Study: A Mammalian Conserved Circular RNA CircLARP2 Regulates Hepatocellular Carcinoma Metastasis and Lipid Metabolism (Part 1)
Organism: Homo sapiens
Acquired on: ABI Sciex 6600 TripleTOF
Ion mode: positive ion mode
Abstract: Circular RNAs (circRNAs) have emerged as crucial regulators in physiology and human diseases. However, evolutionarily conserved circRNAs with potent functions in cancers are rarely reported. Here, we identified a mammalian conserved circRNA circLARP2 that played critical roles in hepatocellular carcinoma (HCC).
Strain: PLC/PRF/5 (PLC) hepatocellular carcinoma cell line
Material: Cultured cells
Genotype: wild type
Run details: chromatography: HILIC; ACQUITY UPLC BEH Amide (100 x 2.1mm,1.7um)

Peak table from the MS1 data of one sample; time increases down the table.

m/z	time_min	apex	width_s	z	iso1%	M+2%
717.586	2.91	1.4e4	4	1	53	-
685.559	2.91	1.3e4	4	1	51	-
152.068	2.91	7.0e3	3	-	-	-
761.513	2.91	5.5e3	5	1	52	65
520.333	2.91	4.6e3	4	-	-	-
247.111	2.91	4.4e3	5	-	-	-
194.065	2.91	4.1e3	9	-	-	-
536.403	2.91	4.1e3	6	-	-	-
238.107	2.91	3.9e3	12	-	-	-
148.038	2.91	3.0e3	10	-	-	-
750.538	2.91	2.6e3	3	-	-	-
725.553	2.92	1.1e4	4	1	35	14
715.564	2.92	6.2e3	4	1	51	-
741.527	2.92	3.7e3	4	1	62	-
432.321	2.92	3.6e3	4	-	-	-
101.107	2.92	3.6e3	6	-	-	-
576.393	2.92	3.5e3	5	-	-	-
329.149	2.92	3.4e3	7	-	-	-
734.548	2.92	3.3e3	5	-	-	-
749.534	2.92	3.1e3	4	-	-	-
714.555	2.92	2.9e3	3	2	135	-
807.538	2.92	2.8e3	4	-	-	-
313.269	2.92	2.8e3	3	-	-	-
158.116	2.93	6.3e3	9	-	-	-
121.038	2.93	5.5e3	7	-	-	-
687.541	2.93	4.2e3	3	-	-	-
263.093	2.93	3.3e3	11	-	-	-
343.283	2.93	2.6e3	4	-	-	-
408.318	2.95	1.6e4	4	1	40	-
673.523	2.95	8.6e3	4	1	62	-
329.153	2.95	5.5e3	5	-	-	-
204.121	2.95	2.9e3	15	-	-	-
657.521	2.95	2.4e3	4	1	45	-
224.075	2.95	2.4e3	9	-	-	-
550.379	2.96	9.0e3	5	-	-	-
661.524	2.96	8.7e3	4	1	34	-
346.156	2.96	3.5e3	5	-	-	-
634.475	2.96	2.9e3	5	-	-	-
112.050	2.96	2.7e3	13	-	-	-
224.078	2.96	2.2e3	7	-	-	-
